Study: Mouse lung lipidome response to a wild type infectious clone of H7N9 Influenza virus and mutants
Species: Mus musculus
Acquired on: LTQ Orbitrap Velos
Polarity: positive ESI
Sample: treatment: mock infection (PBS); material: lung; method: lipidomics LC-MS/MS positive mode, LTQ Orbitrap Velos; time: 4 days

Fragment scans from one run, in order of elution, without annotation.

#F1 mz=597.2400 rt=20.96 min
580.2413 1542
579.4874 9999
578.6030 1302
565.3173 1319
562.3141 1009
561.3890 1185
552.4530 5644
551.6113 3086
539.3459 4428
537.4587 3479
534.5286 2477
533.4769 2595
523.5032 1642
521.4448 1484
520.6245 1069
515.4590 2473
509.3791 1357
503.3882 1071
495.3030 1775
468.9941 1108
467.2861 1058
456.4328 1958
455.4930 1118
434.3496 1501
432.2031 1048
356.0146 1144
283.2176 1248
195.1564 1470

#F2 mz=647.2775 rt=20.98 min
630.4323 4431
629.3875 9999
615.3901 2115
611.4785 1241
603.4979 1594
602.3771 1151
590.3602 798
589.4592 1604
588.3669 1470
587.3278 1315
585.6581 762
584.3052 2485
574.2954 859
573.3597 1706
571.5472 837
549.4844 785
536.3651 675
515.3359 831
506.2815 1544
462.4757 898
461.5191 1665
411.9070 672
361.3411 675
345.2051 641
343.1479 1218
311.1501 1071
213.2110 914
184.0831 2207

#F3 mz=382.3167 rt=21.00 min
382.3185 659
365.2622 1359
364.2811 4304
352.9702 206
351.9262 160
347.3372 543
346.3786 331
340.2252 226
338.0191 231
337.2010 3840
336.2232 540
325.0770 345
324.1455 157
322.2144 479
321.0590 152
319.2898 606
309.3279 229
306.3438 197
304.1652 243
277.2700 169
276.2393 192
220.1538 150
214.1046 136
204.1881 150
175.1393 4187
141.0965 167
109.0454 145
103.0075 9999

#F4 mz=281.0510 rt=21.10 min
265.1181 297
264.1841 3066
263.1877 9999
253.2062 253
246.2447 580
245.2307 2402
239.2415 240
235.2624 835
224.9539 240
223.1611 233
221.2153 435
210.8029 398
207.1396 404
206.0634 234
199.1899 385
197.1367 310
189.1786 243
183.1626 236
179.1505 267
175.1862 374
165.2054 304
163.1895 410
137.1194 322
135.1371 566
123.0810 583
111.1168 433
105.0284 330
95.0688 223

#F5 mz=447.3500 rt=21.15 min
432.1467 513
431.1732 9999
430.2553 1015
429.2884 1813
402.3247 918
391.2402 307
390.3729 424
389.3478 531
387.2353 662
384.3001 765
382.9520 336
368.3083 440
366.2311 493
365.2877 334
342.9288 402
307.2627 4199
293.2524 2986
290.1626 426
289.1835 8481
288.2815 925
287.1611 576
285.1833 498
283.2002 875
253.2142 578
185.1434 323
149.0100 779
141.1282 7997
85.1097 2258

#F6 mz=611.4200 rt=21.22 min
611.4152 1006
594.2815 594
593.4255 1512
579.0712 333
578.1575 944
567.1915 252
566.4424 447
553.0781 398
548.4636 423
530.3656 175
426.4387 643
416.0322 139
414.9733 226
405.0535 303
372.1513 585
371.0985 536
357.1164 1304
356.0712 9999
355.0869 7323
327.3082 122
285.1909 222
282.1011 451
281.0754 898
267.0151 324
222.0764 333
221.1101 558
195.0496 229
181.0770 141

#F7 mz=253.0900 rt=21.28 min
235.1901 9999
225.2267 929
222.9194 187
221.0882 220
217.2616 1805
210.9836 7260
207.1323 1671
199.1131 190
197.1132 732
195.8331 262
194.9903 2971
194.0652 306
192.9795 1334
189.0851 332
179.2104 682
177.1068 362
175.0206 431
169.0942 825
167.0219 281
151.0665 544
147.0261 358
141.1406 369
139.0720 233
125.0574 517
123.0848 381
118.1276 184
111.0898 367
95.1332 271

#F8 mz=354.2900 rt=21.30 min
339.0674 123
337.2063 3667
336.2812 1045
319.3203 172
318.3860 105
309.2500 607
295.1671 192
266.9845 1470
175.7986 121
175.0356 6928
173.8905 142
103.0724 9999

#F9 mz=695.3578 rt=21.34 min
686.2151 9999
678.2892 5195
677.4682 5717
676.5677 4345
663.5084 2549
662.5244 2158
657.8267 2878
650.6640 1561
649.6043 2661
637.5695 1440
636.4548 2047
635.4425 3010
631.6418 3103
621.5018 2069
610.4675 5205
597.7461 2832
563.3346 2632
560.8223 1439
553.5579 1896
551.5895 3271
510.5262 3391
503.5160 1538
502.5009 2202
415.3218 1579
329.2700 1510
233.2569 1653
213.0123 1791
184.1282 4668

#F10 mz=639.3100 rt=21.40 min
639.3097 1122
583.2493 9999
582.2457 2064
527.1862 3759
526.1835 1736
525.1749 336
471.1227 366
470.1233 224
395.0920 759
394.0903 878
393.0873 522
339.0277 292
338.0293 318
337.0242 254

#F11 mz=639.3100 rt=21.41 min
583.8572 499
583.2411 7919
582.3350 9999
581.3810 1389
527.2444 209
526.2669 355

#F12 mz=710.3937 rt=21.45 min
693.5616 2515
692.3939 7765
691.5542 3960
682.6146 2076
678.6233 1445
675.5009 1316
674.6262 2594
669.4381 5567
666.3739 1955
665.4814 5019
652.4427 2664
650.4358 4104
647.4479 3413
637.2980 6746
629.4495 2726
623.3324 1428
622.4147 1466
612.5326 2000
604.5323 2868
594.4489 2149
581.5170 1424
580.7886 1236
569.4127 2296
525.4286 9999
516.4735 1601
492.1527 2389
472.4736 1770
463.1546 2194

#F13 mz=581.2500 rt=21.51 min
581.2443 9999
527.1902 98
526.1852 1855
525.1816 7177
470.1224 269
469.1190 1242
394.0912 372
393.0878 2656
338.0286 126
337.0251 1211
295.1105 201
239.0476 318
189.1644 103
147.1174 238

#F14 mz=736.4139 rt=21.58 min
719.9677 222
719.0972 9999
717.7130 388
704.5983 283
695.3219 173
692.5710 230
691.5687 244
679.3555 268
678.4342 160
676.5122 275
674.5554 242
673.4343 369
662.6729 152
651.5978 184
638.3679 302
637.3359 2160
636.6566 279
620.7084 198
606.3953 180
596.4076 149
595.5715 220
551.5621 2453
533.8854 198
452.1331 154
342.2241 236
186.1236 328
184.9790 1274
184.0058 4838

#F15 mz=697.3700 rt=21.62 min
697.3640 2876
680.5431 447
679.2937 2062
665.4677 175
659.3483 459
655.1313 333
653.5233 533
652.4650 247
644.4659 183
639.4660 573
638.3302 1101
637.3461 9999
636.3303 444
634.5436 417
620.3191 308
617.1620 245
599.5466 1549
596.0856 214
583.4140 302
581.4241 275
573.4658 620
512.3425 1307
508.7617 292
477.3992 213
449.3093 190
437.3928 186
417.0232 185
167.1833 181

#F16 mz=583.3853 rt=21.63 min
527.1863 9999
526.1836 2421
471.1234 1922
470.1207 953
469.1136 127
434.1575 141
395.0923 2702
394.0903 2488
393.0871 902
339.0291 1411
338.0277 1723
337.0241 1337
296.1142 105
295.1088 124
241.0518 147
240.0505 317
239.0468 332
219.1745 9299
163.1119 263
148.1201 273
147.1171 404

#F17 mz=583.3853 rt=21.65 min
566.3450 111
565.5498 108
538.2073 517
537.4929 145
527.9467 369
527.1968 9999
526.2461 2600
525.2569 163
510.2154 240
471.1761 133
454.2182 128
434.1583 636
433.1811 311
219.8591 223
219.1166 9594
203.1053 169

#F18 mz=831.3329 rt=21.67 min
743.4514 676
626.4009 521
586.8937 459
525.1675 1083
469.7266 446
445.0416 467
413.0343 595
370.2337 485
368.2769 400
223.7740 438
210.9333 495
207.9988 609
195.0359 9999
184.0733 7079
136.8499 424
116.9681 4504

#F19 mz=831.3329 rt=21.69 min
822.1969 181
813.6858 1114
812.7216 1099
799.4779 173
795.4768 140
788.7655 236
787.7295 276
786.3397 325
772.5518 141
771.4781 208
750.5394 151
746.5209 337
744.5748 439
743.4919 964
732.7832 176
725.5406 130
699.2405 308
691.3790 159
680.4523 162
659.4485 233
646.6720 760
645.5082 1117
531.5237 147
513.2281 211
283.3107 304
195.8018 246
194.9275 9999
184.0798 274

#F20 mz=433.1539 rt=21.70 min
416.2398 105
415.3466 596
388.2313 176
377.9807 272
377.1185 8295
369.3296 126
336.0814 110
335.1878 9999
334.3847 223
322.9486 1012
321.9699 117
321.0050 3564
319.0200 327
313.1479 182
288.9990 161
279.1144 2600
275.1819 252
271.2105 1365
245.0585 583
243.1241 108
223.0591 558
215.1211 807
213.1846 110
211.0047 115
187.1876 108
159.0519 175
127.1459 132
99.1054 102

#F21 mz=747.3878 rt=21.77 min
662.2921 1201
659.2832 1214
552.4347 678
551.1801 757
516.8760 637
465.2344 1296
463.2178 5156
458.4310 747
302.0942 677
227.9458 642
213.9896 583
184.0731 9999
177.9027 613
161.1192 655
143.1784 617

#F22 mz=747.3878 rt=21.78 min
730.4641 3922
729.4922 9999
718.3167 1312
715.4388 1440
711.4473 2097
703.3691 2259
702.1125 4162
689.5118 1490
687.5288 1669
684.4436 3079
669.5911 1365
662.3304 2278
660.5150 1578
659.5269 2935
649.4899 7526
631.5032 1218
617.7239 2051
606.5953 5924
604.7877 1480
562.6052 1672
537.3491 1500
517.2876 1310
463.3767 2781
455.3642 1233
410.2012 1270
392.0289 1922
340.3804 1645
183.9603 4334

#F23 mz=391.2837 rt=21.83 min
374.2915 322
373.3072 1131
355.3327 187
349.2834 113
346.2712 235
337.3677 107
279.9961 207
279.0887 9608
265.1419 105
260.9401 2629
251.0496 2395
198.0036 108
166.9704 1907
148.9492 9999
113.0640 3610

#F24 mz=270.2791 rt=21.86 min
253.1640 1546
252.1382 2517
235.1466 130
234.2169 382
228.1625 114
225.1750 187
214.1423 129
213.0797 116
211.1751 192
210.1349 188
207.1180 158
198.1703 108
195.2286 153
172.1053 338
158.1204 9999
156.0954 181

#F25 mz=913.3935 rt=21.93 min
896.9402 3652
895.8213 7707
894.7419 2738
877.8625 2525
871.3245 1882
868.6356 3750
862.6484 1682
856.6469 2072
855.4777 2116
851.8108 1613
839.5310 4724
826.5322 3850
825.5951 9353
815.6720 1665
814.8130 1427
783.5416 2910
773.0717 1666
728.6462 9999
722.7056 2500
697.9886 1422
671.7317 2281
653.6443 5213
615.6655 2716
609.4270 1574
595.5305 2109
493.5604 2719
451.2752 1561
433.4482 2273

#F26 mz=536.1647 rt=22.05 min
415.0366 1418
399.0054 175
359.0287 1350
355.0693 159
344.9762 3542
341.0180 784
326.9659 1022
324.9864 135
299.0619 9999
285.0102 160
283.0300 283
281.0512 8163
265.0178 104
239.0946 596
225.0430 986
223.0633 834
221.0843 1341
207.0323 131
184.0732 1675
173.0808 242
167.0554 1549
149.0449 7348
147.0657 581
104.1070 665
100.1121 198

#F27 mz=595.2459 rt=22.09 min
586.9319 1589
578.4388 6718
577.4695 9999
576.7449 4284
568.0717 1389
550.4888 4565
549.5377 2235
543.4713 1708
539.3348 1589
538.4951 1520
537.2766 5869
535.4417 3061
534.7260 2376
532.4382 3437
531.4847 2839
519.2452 3108
514.5563 2121
513.2809 1457
510.4648 2881
501.3919 1290
497.4460 3288
496.5039 1542
488.2071 2036
483.3544 1201
365.8156 2697
321.2209 1191
197.0854 1499
161.1805 1450

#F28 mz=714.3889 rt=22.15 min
669.3314 9418
613.2687 9999
557.2058 3120
501.1443 124
383.1982 162
369.1828 5219
353.1872 126
339.1718 191
313.1200 991
283.2633 496
283.1092 472
245.0937 241
181.0258 415

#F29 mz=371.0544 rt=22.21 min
355.0208 8637
354.2924 649
353.1570 3274
352.2599 505
329.8804 434
328.9195 9999
327.9459 254
326.1835 458
325.2315 353
313.0574 482
311.0487 1258
310.2397 290
309.2737 346
308.2843 244
297.1739 197
294.8968 1237
268.9026 491
268.2270 420
259.0850 6367
252.9522 235
241.0747 1791
203.0439 296
195.0099 2536
160.9869 253
147.0062 1401
128.9500 1733
111.0418 254
106.0239 740

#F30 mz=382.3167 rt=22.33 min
365.3131 949
364.3392 3471
352.1852 195
347.2511 198
346.3083 619
338.8888 133
338.2267 435
337.1190 3493
322.0568 320
319.1974 167
312.2165 156
309.1946 152
307.2781 140
298.3151 287
290.2683 461
289.3477 194
284.2675 359
272.1334 258
269.1757 122
268.2770 114
253.2359 113
251.1307 203
231.1639 159
222.1739 118
175.0350 4438
119.0036 246
103.0559 9999
97.1191 126
